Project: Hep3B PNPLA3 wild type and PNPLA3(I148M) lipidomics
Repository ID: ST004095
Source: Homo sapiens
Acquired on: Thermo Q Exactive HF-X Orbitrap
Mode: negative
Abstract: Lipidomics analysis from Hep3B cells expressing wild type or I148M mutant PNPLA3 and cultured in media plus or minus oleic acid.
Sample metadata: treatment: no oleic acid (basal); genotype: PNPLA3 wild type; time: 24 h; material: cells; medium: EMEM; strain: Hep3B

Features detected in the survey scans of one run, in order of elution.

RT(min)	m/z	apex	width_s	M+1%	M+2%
17.96	1417.9157	3.8e4	8	-	-
17.96	297.0589	3.8e4	50	-	-
17.98	845.6755	4.4e4	30	-	-
17.98	314.1121	3.7e4	29	-	-
17.99	902.6650	6.3e4	6	54	-
17.99	1909.4412	5.9e4	4	104	84
17.99	214.3910	3.8e4	7	-	-
18.01	582.8803	4.9e4	64	-	-
18.02	692.6562	3.8e4	5	-	-
18.02	249.0322	3.8e4	9	-	-
18.04	1318.8884	5.7e4	11	55	-
18.07	896.6353	1.6e5	7	50	-
18.07	1443.9315	8.6e4	14	86	-
18.09	720.6513	3.5e5	5	50	13
18.09	788.6388	2.4e5	5	54	14
18.09	1317.8857	7.4e4	12	-	-
18.09	964.6231	5.5e4	8	60	-
18.09	710.6215	3.8e4	5	-	-
18.10	825.6317	3.9e4	26	57	-
18.12	776.6386	3.0e5	6	-	-
18.12	1365.8823	5.2e4	11	75	-
18.12	1039.9012	5.1e4	5	63	-
18.14	1343.9011	2.7e5	11	93	45
18.14	763.6039	1.0e5	99	-	-
18.14	1394.9184	9.5e4	13	-	-
18.14	698.6231	6.2e4	6	45	63
18.14	656.8850	3.9e4	29	-	-
18.14	248.9480	3.9e4	22	-	-
18.15	520.9098	2.1e5	46	-	-
18.15	368.9613	1.1e5	55	-	-
18.18	696.6513	3.1e5	6	49	12
18.18	666.6408	2.5e5	6	44	-
18.18	764.6392	1.9e5	5	59	-
18.18	734.6286	1.2e5	6	50	-
18.18	1393.9138	9.9e4	15	-	-
18.18	1469.9457	8.6e4	16	103	-
18.18	686.6225	3.9e4	4	-	-
18.20	878.6640	1.3e5	6	60	27
18.21	1419.9303	2.4e5	13	90	-
18.21	684.4558	4.7e4	10	81	-
18.23	1391.8982	1.2e5	9	81	-
18.23	1441.9132	3.8e4	9	111	-
18.24	770.5737	5.5e4	66	-	-
18.24	1983.4600	5.2e4	4	-	-
18.24	830.5928	4.8e4	33	-	-
18.24	1985.4595	4.6e4	4	-	-
18.24	1459.8850	4.0e4	9	93	-
18.28	1495.9622	6.5e4	10	83	-
18.29	685.5056	5.6e4	69	-	-
18.31	748.6174	4.6e4	25	-	-
18.31	249.0302	4.5e4	16	-	-
18.32	1445.9461	3.7e5	13	89	-
18.32	1417.9139	2.2e5	8	80	-
18.32	1485.9008	7.5e4	8	94	43
18.32	662.6456	4.9e4	5	-	-
18.32	1554.8908	3.9e4	12	-	-
18.34	698.6227	1.0e5	5	50	45
18.34	697.4627	7.9e4	9	89	-
18.34	713.5371	6.6e4	55	-	-
18.34	692.6564	6.6e4	6	60	-
18.34	1467.9292	5.5e4	10	90	-
18.39	696.6516	1.9e5	6	47	-
18.39	764.6395	8.6e4	6	51	-
18.39	1357.9171	7.3e4	11	83	-
18.40	619.4792	3.7e4	23	-	-
18.41	1443.9294	2.1e5	9	89	-
18.41	942.7175	8.3e4	25	-	-
18.41	1511.9165	6.5e4	10	88	49
18.41	248.8900	4.5e4	29	-	-
18.43	1472.9664	2.5e5	16	-	-
18.43	706.6721	9.7e4	6	41	-
18.43	1579.9044	4.8e4	6	91	-
18.43	1493.9443	4.4e4	18	85	-
18.45	710.4709	1.1e5	9	64	-
18.45	248.9480	4.5e4	14	-	-
18.46	1039.7946	1.9e5	7	63	28
18.46	1013.7785	9.0e4	9	76	29
18.46	1989.4914	3.8e4	4	-	-
18.48	842.6652	6.4e4	7	53	-
18.48	943.7204	6.1e4	25	-	-
18.49	887.7223	1.7e5	21	-	-
18.49	1383.9318	1.7e5	11	95	42
18.49	249.0329	4.7e4	43	-	-
18.49	794.7241	3.9e4	5	-	-
18.52	820.7399	9.9e4	5	70	-
18.54	1469.9444	1.2e5	8	81	-
18.54	888.7258	1.2e5	17	40	-
18.54	723.4784	4.7e4	13	88	-
18.55	1471.9619	2.4e5	18	-	-
18.55	848.6748	7.0e4	25	-	-
18.55	874.6937	5.1e4	19	-	-
18.55	846.7553	3.9e4	10	45	-
18.57	1431.9319	3.8e4	10	89	94
18.58	1409.9494	2.4e5	8	82	47
18.58	206.9419	5.4e4	100	-	-
18.58	743.6327	4.0e4	87	-	-
18.60	670.6280	7.5e4	5	51	35
18.60	1319.9006	4.8e4	10	110	-
18.61	1345.9165	2.3e5	10	86	38
18.61	1367.8983	5.0e4	10	71	-
